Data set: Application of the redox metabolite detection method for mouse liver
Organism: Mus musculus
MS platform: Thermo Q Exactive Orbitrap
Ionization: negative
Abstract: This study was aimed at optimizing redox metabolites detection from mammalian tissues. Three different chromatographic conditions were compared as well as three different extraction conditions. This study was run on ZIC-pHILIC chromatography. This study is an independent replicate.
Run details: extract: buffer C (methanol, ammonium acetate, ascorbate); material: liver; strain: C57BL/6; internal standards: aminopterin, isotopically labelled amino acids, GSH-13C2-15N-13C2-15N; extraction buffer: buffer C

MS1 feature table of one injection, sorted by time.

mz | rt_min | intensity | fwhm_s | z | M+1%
96.009 | 2.11 | 2.4e4 | 9 | - | -
369.229 | 2.11 | 2.3e4 | 13 | - | -
632.356 | 2.11 | 2.2e4 | 13 | - | -
573.295 | 2.11 | 2.2e4 | 9 | - | -
159.103 | 2.11 | 2.1e4 | 9 | - | -
433.236 | 2.13 | 1.9e5 | 16 | 1 | 29
316.042 | 2.13 | 3.3e4 | 7 | - | -
518.325 | 2.13 | 2.4e4 | 12 | - | -
494.325 | 2.14 | 1.8e5 | 13 | 1 | 25
501.322 | 2.14 | 1.5e5 | 15 | 1 | 35
457.236 | 2.14 | 6.8e4 | 16 | 1 | 30
431.218 | 2.14 | 6.6e4 | 13 | - | -
454.285 | 2.14 | 5.6e4 | 13 | - | -
464.277 | 2.14 | 5.5e4 | 14 | - | -
407.221 | 2.14 | 5.2e4 | 18 | - | -
578.310 | 2.14 | 5.0e4 | 15 | - | -
522.357 | 2.14 | 4.0e4 | 15 | 1 | 37
540.331 | 2.14 | 3.5e4 | 12 | - | -
221.182 | 2.14 | 3.0e4 | 12 | - | -
887.564 | 2.14 | 2.8e4 | 10 | - | -
167.108 | 2.14 | 2.8e4 | 10 | - | -
233.001 | 2.14 | 2.8e4 | 6 | - | -
460.257 | 2.14 | 2.5e4 | 9 | - | -
235.134 | 2.14 | 2.5e4 | 9 | - | -
251.096 | 2.14 | 2.4e4 | 21 | - | -
333.207 | 2.14 | 2.3e4 | 9 | - | -
293.064 | 2.14 | 2.3e4 | 4 | - | -
232.925 | 2.14 | 2.1e4 | 6 | - | -
542.346 | 2.14 | 2.1e4 | 6 | - | -
455.218 | 2.14 | 2.0e4 | 6 | - | -
450.263 | 2.15 | 8.7e4 | 15 | - | -
602.310 | 2.15 | 3.7e4 | 9 | - | -
554.312 | 2.16 | 1.7e5 | 15 | 1 | 29
471.312 | 2.16 | 1.0e5 | 16 | 1 | 28
153.992 | 2.16 | 4.1e4 | 31 | - | -
379.141 | 2.16 | 3.2e4 | 12 | - | -
700.504 | 2.16 | 3.0e4 | 12 | - | -
250.064 | 2.16 | 3.0e4 | 12 | - | -
457.333 | 2.16 | 2.9e4 | 15 | - | -
337.039 | 2.16 | 2.7e4 | 12 | - | -
141.056 | 2.16 | 2.4e4 | 9 | - | -
125.024 | 2.16 | 2.1e4 | 9 | - | -
233.075 | 2.18 | 4.0e4 | 10 | - | -
556.372 | 2.18 | 2.9e4 | 13 | - | -
647.346 | 2.19 | 4.9e4 | 15 | 1 | 47
468.250 | 2.19 | 4.7e4 | 15 | - | -
103.040 | 2.19 | 2.9e4 | 6 | - | -
91.178 | 2.19 | 2.4e4 | 19 | - | -
275.169 | 2.19 | 2.1e4 | 6 | - | -
297.171 | 2.20 | 7.2e4 | 10 | 2 | 33
249.171 | 2.20 | 2.1e4 | 24 | - | -
200.129 | 2.21 | 1.1e5 | 10 | - | -
169.087 | 2.21 | 5.5e4 | 94 | - | -
180.019 | 2.21 | 3.6e4 | 15 | - | -
125.097 | 2.21 | 3.4e4 | 18 | - | -
301.159 | 2.21 | 2.9e4 | 10 | - | -
292.192 | 2.21 | 2.9e4 | 4 | - | -
579.313 | 2.21 | 2.6e4 | 4 | - | -
571.346 | 2.21 | 2.4e4 | 16 | - | -
288.619 | 2.23 | 4.9e4 | 21 | - | -
242.160 | 2.23 | 4.5e4 | 5 | - | -
277.156 | 2.23 | 4.0e4 | 9 | - | -
187.098 | 2.23 | 4.0e4 | 30 | - | -
517.282 | 2.23 | 3.3e4 | 11 | - | -
294.135 | 2.23 | 2.9e4 | 7 | - | -
419.257 | 2.23 | 2.7e4 | 31 | - | -
143.035 | 2.23 | 2.4e4 | 12 | - | -
96.970 | 2.23 | 2.1e4 | 13 | - | -
242.176 | 2.25 | 1.8e5 | 8 | 1 | 18
341.281 | 2.25 | 2.7e4 | 10 | - | -
264.073 | 2.25 | 2.3e4 | 6 | - | -
141.092 | 2.26 | 6.1e4 | 73 | - | -
294.179 | 2.26 | 5.6e4 | 97 | - | -
431.231 | 2.26 | 5.3e4 | 7 | - | -
194.082 | 2.26 | 3.8e4 | 66 | - | -
107.050 | 2.26 | 3.8e4 | 40 | - | -
199.134 | 2.26 | 3.3e4 | 15 | - | -
359.187 | 2.26 | 2.7e4 | 9 | - | -
233.191 | 2.26 | 2.4e4 | 4 | - | -
339.327 | 2.26 | 2.4e4 | 12 | - | -
542.309 | 2.26 | 2.3e4 | 10 | - | -
487.307 | 2.28 | 1.9e5 | 16 | 1 | 32
186.114 | 2.28 | 1.8e5 | 7 | - | -
320.151 | 2.28 | 3.7e4 | 6 | - | -
117.929 | 2.28 | 2.9e4 | 6 | - | -
223.134 | 2.28 | 2.7e4 | 18 | - | -
173.082 | 2.28 | 2.6e4 | 25 | - | -
256.155 | 2.28 | 2.6e4 | 10 | - | -
134.895 | 2.28 | 2.6e4 | 12 | - | -
395.390 | 2.28 | 2.3e4 | 4 | - | -
289.121 | 2.28 | 2.1e4 | 4 | - | -
299.044 | 2.28 | 2.0e4 | 7 | - | -
246.992 | 2.30 | 1.1e5 | 9 | - | -
159.103 | 2.31 | 4.7e4 | 12 | - | -
211.134 | 2.31 | 3.5e4 | 30 | - | -
241.087 | 2.31 | 3.2e4 | 12 | - | -
130.095 | 2.31 | 2.9e4 | 7 | - | -
223.034 | 2.31 | 2.1e4 | 4 | - | -
105.056 | 2.31 | 2.1e4 | 9 | - | -
239.129 | 2.31 | 2.0e4 | 4 | - | -
489.323 | 2.33 | 5.5e4 | 15 | 1 | 40
516.279 | 2.33 | 5.3e4 | 15 | - | -
228.161 | 2.33 | 5.0e4 | 6 | - | -
183.103 | 2.33 | 3.8e4 | 55 | - | -
221.038 | 2.33 | 3.7e4 | 9 | - | -
93.019 | 2.33 | 3.2e4 | 6 | - | -
225.008 | 2.33 | 2.9e4 | 14 | - | -
536.266 | 2.33 | 2.3e4 | 10 | - | -
473.328 | 2.35 | 1.0e5 | 13 | 1 | 32
243.171 | 2.36 | 8.5e4 | 7 | - | -
188.039 | 2.36 | 5.4e4 | 9 | - | -
268.155 | 2.36 | 4.8e4 | 7 | - | -
252.080 | 2.36 | 4.1e4 | 9 | - | -
257.176 | 2.36 | 3.6e4 | 12 | - | -
213.113 | 2.36 | 3.6e4 | 10 | - | -
201.113 | 2.36 | 3.3e4 | 15 | - | -
379.141 | 2.36 | 3.3e4 | 8 | 2 | 50
96.985 | 2.36 | 2.9e4 | 27 | - | -
112.040 | 2.36 | 2.8e4 | 22 | - | -
242.013 | 2.36 | 2.3e4 | 5 | - | -
182.989 | 2.38 | 3.1e4 | 31 | - | -
252.073 | 2.38 | 3.1e4 | 4 | - | -
185.028 | 2.38 | 2.9e4 | 6 | - | -
747.521 | 2.38 | 2.8e4 | 6 | - | -
360.240 | 2.38 | 2.7e4 | 7 | - | -
139.077 | 2.38 | 2.7e4 | 12 | - | -
391.604 | 2.41 | 1.4e5 | 6 | 2 | 24
365.234 | 2.41 | 1.1e5 | 9 | 1 | 20
278.107 | 2.41 | 5.2e4 | 4 | - | -
263.140 | 2.41 | 3.6e4 | 9 | - | -
213.015 | 2.41 | 3.0e4 | 15 | - | -
649.362 | 2.41 | 3.0e4 | 13 | 1 | 60
151.077 | 2.41 | 3.0e4 | 6 | - | -
91.040 | 2.41 | 3.0e4 | 61 | - | -
363.218 | 2.41 | 2.7e4 | 12 | - | -
125.900 | 2.41 | 2.7e4 | 7 | - | -
896.602 | 2.41 | 2.5e4 | 15 | - | -
162.093 | 2.41 | 2.2e4 | 12 | - | -
341.196 | 2.41 | 2.1e4 | 16 | - | -
398.138 | 2.43 | 3.7e4 | 6 | - | -
251.086 | 2.43 | 2.7e4 | 6 | - | -
255.032 | 2.43 | 1.3e5 | 6 | 3 | 25
514.673 | 2.43 | 9.5e4 | 6 | 2 | 36
182.046 | 2.43 | 8.3e4 | 6 | - | -
329.668 | 2.43 | 6.7e4 | 3 | 2 | 29
273.128 | 2.43 | 5.3e4 | 4 | - | -
241.145 | 2.43 | 4.3e4 | 9 | - | -
234.697 | 2.43 | 4.1e4 | 6 | - | -
315.023 | 2.43 | 4.1e4 | 6 | - | -
345.208 | 2.43 | 4.1e4 | 8 | 1 | 32
242.140 | 2.43 | 3.6e4 | 4 | - | -
473.145 | 2.43 | 3.5e4 | 5 | - | -
500.657 | 2.43 | 3.5e4 | 4 | - | -
513.665 | 2.43 | 3.3e4 | 9 | 2 | 69
250.158 | 2.43 | 3.0e4 | 3 | - | -
127.040 | 2.43 | 2.9e4 | 84 | - | -
349.203 | 2.43 | 2.9e4 | 6 | - | -
378.242 | 2.43 | 2.9e4 | 10 | - | -
525.161 | 2.43 | 2.9e4 | 6 | 1 | 28
301.158 | 2.43 | 2.4e4 | 4 | - | -
345.172 | 2.43 | 2.4e4 | 4 | - | -
225.150 | 2.43 | 2.2e4 | 7 | - | -
188.093 | 2.43 | 2.2e4 | 10 | - | -
384.596 | 2.45 | 6.7e4 | 6 | 2 | 41
407.281 | 2.45 | 4.8e4 | 7 | 1 | 12
347.223 | 2.45 | 4.1e4 | 9 | - | -
329.031 | 2.45 | 2.9e4 | 7 | - | -
229.156 | 2.46 | 1.4e5 | 6 | 1 | 11
204.067 | 2.46 | 1.4e5 | 4 | - | -
297.111 | 2.46 | 1.1e5 | 4 | - | -
170.082 | 2.46 | 9.3e4 | 10 | - | -
342.567 | 2.46 | 5.9e4 | 6 | - | -
501.665 | 2.46 | 4.4e4 | 7 | 2 | 39
387.203 | 2.46 | 3.7e4 | 6 | - | -
261.124 | 2.46 | 3.3e4 | 4 | - | -
525.663 | 2.46 | 3.2e4 | 7 | - | -
382.551 | 2.46 | 3.0e4 | 4 | - | -
135.056 | 2.46 | 2.7e4 | 6 | - | -
93.019 | 2.46 | 2.7e4 | 7 | - | -
228.124 | 2.46 | 2.6e4 | 9 | - | -
340.268 | 2.46 | 2.4e4 | 3 | - | -
96.009 | 2.46 | 2.4e4 | 30 | - | -
377.589 | 2.48 | 8.3e4 | 8 | 2 | 51
379.213 | 2.48 | 4.1e4 | 6 | - | -
109.041 | 2.48 | 2.3e4 | 39 | - | -
203.002 | 2.48 | 2.3e4 | 9 | - | -
114.936 | 2.51 | 6.3e4 | 4 | - | -
180.989 | 2.51 | 3.0e4 | 117 | - | -
298.943 | 2.51 | 2.7e4 | 3 | - | -
136.974 | 2.51 | 2.5e4 | 10 | - | -
125.024 | 2.51 | 2.4e4 | 19 | - | -
251.165 | 2.51 | 2.1e4 | 6 | - | -
235.091 | 2.51 | 2.1e4 | 10 | - | -
394.966 | 2.53 | 2.3e4 | 4 | - | -
137.024 | 2.53 | 4.1e4 | 55 | - | -
125.061 | 2.53 | 2.7e4 | 37 | - | -
133.066 | 2.56 | 2.6e4 | 48 | - | -
849.609 | 2.56 | 2.0e4 | 22 | - | -
132.046 | 2.58 | 3.5e4 | 9 | - | -
157.051 | 2.58 | 2.6e4 | 60 | - | -
165.056 | 2.58 | 2.3e4 | 19 | - | -
240.059 | 2.58 | 2.1e4 | 4 | - | -
213.015 | 2.58 | 2.1e4 | 6 | - | -
171.012 | 2.61 | 7.4e4 | 15 | - | -
169.992 | 2.61 | 3.6e4 | 48 | - | -
143.035 | 2.61 | 3.1e4 | 37 | - | -
790.541 | 2.61 | 2.1e4 | 24 | - | -
250.064 | 2.63 | 3.3e4 | 18 | - | -
222.026 | 2.63 | 1.4e5 | 15 | - | -
130.087 | 2.63 | 5.7e4 | 19 | - | -
96.985 | 2.63 | 3.9e4 | 16 | - | -
93.018 | 2.63 | 3.3e4 | 4 | - | -
123.056 | 2.63 | 3.2e4 | 173 | - | -
125.097 | 2.63 | 2.4e4 | 19 | - | -
873.676 | 2.63 | 2.3e4 | 9 | - | -
86.025 | 2.63 | 2.2e4 | 18 | - | -
183.139 | 2.63 | 2.2e4 | 9 | - | -
219.096 | 2.66 | 5.3e4 | 15 | - | -
141.056 | 2.66 | 2.7e4 | 13 | - | -
162.960 | 2.66 | 2.7e4 | 6 | - | -
199.134 | 2.66 | 2.5e4 | 55 | - | -
221.182 | 2.66 | 2.4e4 | 7 | - | -
123.045 | 2.66 | 2.3e4 | 10 | - | -
173.118 | 2.66 | 2.1e4 | 19 | - | -
213.143 | 2.66 | 2.0e4 | 7 | - | -
131.071 | 2.68 | 1.3e5 | 30 | - | -
114.936 | 2.68 | 7.7e4 | 6 | - | -
236.048 | 2.68 | 3.4e4 | 22 | - | -
166.023 | 2.68 | 3.2e4 | 37 | - | -
114.020 | 2.68 | 2.6e4 | 27 | - | -
146.081 | 2.68 | 2.2e4 | 15 | - | -
105.056 | 2.68 | 2.0e4 | 10 | - | -
149.001 | 2.71 | 8.1e4 | 10 | - | -
175.025 | 2.71 | 2.2e4 | 7 | - | -
192.067 | 2.73 | 1.1e5 | 18 | - | -
142.051 | 2.73 | 2.5e4 | 12 | - | -
130.051 | 2.73 | 2.4e4 | 18 | - | -
187.061 | 2.73 | 2.3e4 | 49 | - | -
265.163 | 2.73 | 2.2e4 | 13 | - | -
841.549 | 2.73 | 2.2e4 | 12 | - | -
125.900 | 2.76 | 3.4e4 | 16 | - | -
96.970 | 2.76 | 3.0e4 | 82 | - | -
363.218 | 2.76 | 2.1e4 | 18 | - | -
220.065 | 2.78 | 5.2e4 | 12 | - | -
223.134 | 2.78 | 2.6e4 | 7 | - | -
123.020 | 2.78 | 2.4e4 | 13 | - | -
253.051 | 2.78 | 2.4e4 | 16 | - | -
227.140 | 2.81 | 6.2e4 | 25 | - | -
267.144 | 2.81 | 2.8e4 | 4 | - | -
179.056 | 2.81 | 2.4e4 | 33 | - | -
139.077 | 2.81 | 2.2e4 | 21 | - | -
130.993 | 2.81 | 2.0e4 | 25 | - | -
204.052 | 2.83 | 3.1e4 | 10 | - | -
112.040 | 2.83 | 2.0e4 | 18 | - | -
83.014 | 2.85 | 4.3e4 | 19 | - | -
100.040 | 2.85 | 2.6e4 | 75 | - | -
293.151 | 2.85 | 2.6e4 | 24 | - | -
162.093 | 2.85 | 2.4e4 | 19 | - | -
236.979 | 2.85 | 2.2e4 | 6 | - | -
136.040 | 2.88 | 3.3e4 | 73 | - | -
153.092 | 2.88 | 2.8e4 | 40 | - | -
793.549 | 2.88 | 2.4e4 | 9 | - | -
140.035 | 2.88 | 2.3e4 | 13 | - | -
215.140 | 2.88 | 2.0e4 | 21 | - | -
145.087 | 2.88 | 2.0e4 | 19 | - | -
144.976 | 2.88 | 2.0e4 | 12 | - | -
169.098 | 2.90 | 4.9e4 | 114 | - | -
297.119 | 2.90 | 4.1e4 | 27 | - | -
109.029 | 2.90 | 3.3e4 | 18 | - | -
194.049 | 2.90 | 3.1e4 | 13 | - | -
253.144 | 2.90 | 2.6e4 | 6 | - | -
233.191 | 2.90 | 2.4e4 | 9 | - | -
163.040 | 2.90 | 2.4e4 | 16 | - | -
102.064 | 2.90 | 2.2e4 | 15 | - | -
228.010 | 2.93 | 8.7e4 | 13 | - | -
156.067 | 2.93 | 7.9e4 | 19 | - | -
162.960 | 2.93 | 3.8e4 | 19 | - | -
94.993 | 2.93 | 3.1e4 | 64 | - | -
201.023 | 2.93 | 2.7e4 | 15 | - | -
163.077 | 2.93 | 2.2e4 | 25 | - | -
178.051 | 2.95 | 1.6e5 | 16 | - | -
430.109 | 2.95 | 6.3e4 | 30 | 1 | 28
125.024 | 2.95 | 2.5e4 | 43 | - | -
165.997 | 2.95 | 2.1e4 | 13 | - | -
297.098 | 2.97 | 7.8e4 | 18 | - | -
321.211 | 2.97 | 2.6e4 | 25 | - | -
296.617 | 2.98 | 1.4e5 | 35 | - | -
144.030 | 2.98 | 6.8e4 | 16 | - | -
417.120 | 2.98 | 4.1e4 | 17 | - | -
151.076 | 2.98 | 2.7e4 | 16 | - | -
173.118 | 2.98 | 2.5e4 | 12 | - | -
228.511 | 2.98 | 2.2e4 | 4 | - | -
428.112 | 3.00 | 1.8e5 | 30 | 1 | 19
220.147 | 3.00 | 5.5e4 | 4 | - | -
182.989 | 3.00 | 3.8e4 | 39 | - | -
244.029 | 3.00 | 2.2e4 | 10 | - | -
93.019 | 3.03 | 3.5e4 | 7 | - | -
143.916 | 3.03 | 3.3e4 | 51 | - | -
130.993 | 3.03 | 2.5e4 | 15 | - | -
114.936 | 3.05 | 8.7e4 | 10 | - | -
72.970 | 3.05 | 3.0e4 | 55 | - | -
454.318 | 3.05 | 2.9e4 | 31 | - | -
132.929 | 3.05 | 2.4e4 | 12 | - | -
192.103 | 3.05 | 2.1e4 | 7 | - | -
319.140 | 3.07 | 7.6e4 | 18 | 1 | 16
201.113 | 3.08 | 3.8e4 | 36 | - | -
211.134 | 3.08 | 2.6e4 | 69 | - | -
381.230 | 3.10 | 5.2e4 | 36 | - | -
245.093 | 3.10 | 2.6e4 | 16 | - | -
221.118 | 3.10 | 2.2e4 | 10 | - | -
381.374 | 3.10 | 2.1e4 | 19 | - | -
167.038 | 3.10 | 2.1e4 | 22 | - | -
80.012 | 3.13 | 3.0e4 | 6 | - | -
118.059 | 3.13 | 2.3e4 | 13 | - | -
182.010 | 3.15 | 4.0e4 | 66 | - | -
125.900 | 3.15 | 3.7e4 | 18 | - | -
152.035 | 3.15 | 2.5e4 | 57 | - | -
265.119 | 3.15 | 2.4e4 | 12 | - | -
155.071 | 3.18 | 3.9e4 | 117 | - | -
134.895 | 3.18 | 2.8e4 | 12 | - | -
186.114 | 3.20 | 4.8e4 | 18 | - | -
308.099 | 3.20 | 3.2e4 | 15 | - | -
269.079 | 3.22 | 1.1e5 | 27 | - | -
414.097 | 3.23 | 6.1e4 | 21 | - | -
416.094 | 3.23 | 2.6e4 | 16 | - | -
201.125 | 3.25 | 5.1e4 | 22 | - | -
260.150 | 3.25 | 4.1e4 | 13 | - | -
255.032 | 3.25 | 4.0e4 | 3 | - | -
221.182 | 3.25 | 3.4e4 | 6 | - | -
146.028 | 3.25 | 3.2e4 | 12 | - | -
397.227 | 3.25 | 3.0e4 | 9 | - | -
201.077 | 3.25 | 2.8e4 | 7 | - | -
221.155 | 3.25 | 2.5e4 | 4 | - | -
109.041 | 3.25 | 2.4e4 | 16 | - | -
220.029 | 3.25 | 2.1e4 | 6 | - | -
99.009 | 3.28 | 1.2e5 | 21 | - | -
188.002 | 3.28 | 9.1e4 | 13 | - | -
114.936 | 3.28 | 8.2e4 | 10 | - | -
176.039 | 3.28 | 7.3e4 | 16 | - | -
74.025 | 3.28 | 4.4e4 | 18 | - | -
220.936 | 3.28 | 3.6e4 | 10 | - | -
213.012 | 3.30 | 7.4e4 | 17 | 2 | 26
405.197 | 3.30 | 2.8e4 | 11 | - | -
123.009 | 3.30 | 2.5e4 | 134 | - | -
96.009 | 3.30 | 2.4e4 | 40 | - | -
123.020 | 3.30 | 2.2e4 | 9 | - | -
132.929 | 3.33 | 2.8e4 | 47 | - | -
280.903 | 3.33 | 2.4e4 | 9 | - | -
404.193 | 3.35 | 1.1e5 | 21 | - | -
124.991 | 3.35 | 5.2e4 | 13 | - | -
270.061 | 3.35 | 4.7e4 | 15 | - | -
236.105 | 3.35 | 2.9e4 | 12 | - | -
231.077 | 3.35 | 2.6e4 | 11 | - | -
134.865 | 3.35 | 2.3e4 | 15 | - | -
137.987 | 3.35 | 2.2e4 | 15 | - | -
236.005 | 3.35 | 2.1e4 | 5 | - | -
394.965 | 3.38 | 7.1e4 | 3 | - | -
231.135 | 3.38 | 5.9e4 | 21 | - | -
277.145 | 3.38 | 3.5e4 | 12 | - | -
421.227 | 3.38 | 3.1e4 | 3 | - | -
92.025 | 3.38 | 2.9e4 | 122 | - | -
251.096 | 3.38 | 2.7e4 | 23 | - | -
170.997 | 3.38 | 2.5e4 | 81 | - | -
114.936 | 3.40 | 9.8e4 | 6 | - | -
151.051 | 3.40 | 7.0e4 | 17 | - | -
167.038 | 3.40 | 2.3e4 | 9 | - | -
117.929 | 3.43 | 5.0e4 | 87 | - | -
251.104 | 3.43 | 4.0e4 | 29 | - | -
139.077 | 3.43 | 3.9e4 | 26 | - | -
199.997 | 3.43 | 3.6e4 | 20 | - | -
113.036 | 3.45 | 6.5e4 | 17 | - | -
204.034 | 3.45 | 3.0e4 | 20 | - | -
116.072 | 3.45 | 2.0e4 | 15 | - | -
88.049 | 3.48 | 5.1e4 | 17 | - | -
195.906 | 3.48 | 4.3e4 | 20 | - | -
272.883 | 3.48 | 4.3e4 | 5 | - | -
123.902 | 3.50 | 8.5e4 | 186 | - | -
187.061 | 3.50 | 3.3e4 | 63 | - | -
299.044 | 3.50 | 2.6e4 | 9 | - | -
130.931 | 3.53 | 5.4e4 | 180 | - | -
192.034 | 3.53 | 4.8e4 | 14 | - | -
173.009 | 3.53 | 4.0e4 | 113 | - | -
184.968 | 3.53 | 3.5e4 | 104 | - | -
125.900 | 3.53 | 3.0e4 | 15 | - | -
154.015 | 3.53 | 2.8e4 | 45 | - | -
140.035 | 3.53 | 2.2e4 | 24 | - | -
94.984 | 3.55 | 2.2e4 | 8 | - | -
95.986 | 3.55 | 2.0e4 | 6 | - | -
142.051 | 3.58 | 9.3e4 | 20 | - | -
116.934 | 3.58 | 5.2e4 | 174 | - | -
213.143 | 3.58 | 2.8e4 | 77 | - | -
304.098 | 3.58 | 2.7e4 | 14 | - | -
169.000 | 3.58 | 2.7e4 | 18 | - | -
229.058 | 3.60 | 1.2e5 | 12 | - | -
133.992 | 3.60 | 4.5e4 | 15 | - | -
86.025 | 3.60 | 2.3e4 | 18 | - | -
335.135 | 3.62 | 9.0e4 | 21 | - | -
114.936 | 3.63 | 9.0e4 | 21 | - | -
185.009 | 3.63 | 3.9e4 | 15 | - | -
166.015 | 3.63 | 2.5e4 | 18 | - | -
